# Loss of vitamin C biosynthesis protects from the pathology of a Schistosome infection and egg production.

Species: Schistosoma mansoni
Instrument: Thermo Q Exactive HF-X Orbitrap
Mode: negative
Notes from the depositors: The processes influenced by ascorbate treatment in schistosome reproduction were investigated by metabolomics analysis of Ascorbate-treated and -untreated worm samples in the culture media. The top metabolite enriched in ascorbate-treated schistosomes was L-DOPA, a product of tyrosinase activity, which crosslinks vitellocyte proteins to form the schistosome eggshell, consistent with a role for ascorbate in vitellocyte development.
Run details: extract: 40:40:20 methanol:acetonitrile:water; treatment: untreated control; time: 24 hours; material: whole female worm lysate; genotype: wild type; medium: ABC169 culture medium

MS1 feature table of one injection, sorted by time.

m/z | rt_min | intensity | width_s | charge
210.044 | 6.23 | 3.7e5 | 5 | -
604.239 | 6.23 | 3.6e5 | 14 | -
172.015 | 6.23 | 3.0e5 | 14 | -
257.240 | 6.23 | 3.0e5 | 27 | -
286.189 | 6.23 | 1.7e5 | 8 | -
156.005 | 6.23 | 1.4e5 | 9 | -
191.067 | 6.24 | 4.6e5 | 12 | -
405.119 | 6.24 | 2.8e5 | 26 | -
325.184 | 6.24 | 2.7e5 | 14 | -
171.139 | 6.24 | 2.0e5 | 44 | -
184.061 | 6.24 | 1.9e5 | 25 | -
117.069 | 6.24 | 1.8e5 | 12 | -
238.108 | 6.24 | 1.6e5 | 18 | -
274.110 | 6.24 | 1.3e5 | 9 | -
326.111 | 6.24 | 1.2e5 | 11 | -
255.239 | 6.26 | 2.0e5 | 24 | -
162.839 | 6.26 | 1.7e5 | 22 | -
166.023 | 6.28 | 1.1e6 | 26 | -
255.075 | 6.28 | 4.6e5 | 22 | -
140.072 | 6.28 | 3.4e5 | 40 | -
116.074 | 6.28 | 3.3e5 | 18 | -
136.863 | 6.28 | 2.3e5 | 17 | -
248.973 | 6.28 | 2.0e5 | 20 | -
166.009 | 6.28 | 1.9e5 | 15 | -
77.875 | 6.28 | 1.4e5 | 19 | -
77.829 | 6.28 | 1.3e5 | 41 | -
217.083 | 6.30 | 2.6e6 | 10 | 1
142.051 | 6.30 | 1.1e6 | 26 | -
237.084 | 6.30 | 7.2e5 | 9 | -
196.059 | 6.30 | 7.0e5 | 11 | -
164.012 | 6.30 | 5.6e5 | 19 | -
411.057 | 6.30 | 4.3e5 | 11 | -
317.147 | 6.30 | 4.1e5 | 5 | -
212.033 | 6.30 | 3.2e5 | 14 | -
212.075 | 6.30 | 2.9e5 | 15 | -
122.033 | 6.30 | 1.8e5 | 40 | -
77.886 | 6.30 | 1.6e5 | 20 | -
311.024 | 6.32 | 1.1e6 | 32 | -
322.069 | 6.32 | 3.3e5 | 11 | -
339.110 | 6.32 | 3.3e5 | 6 | -
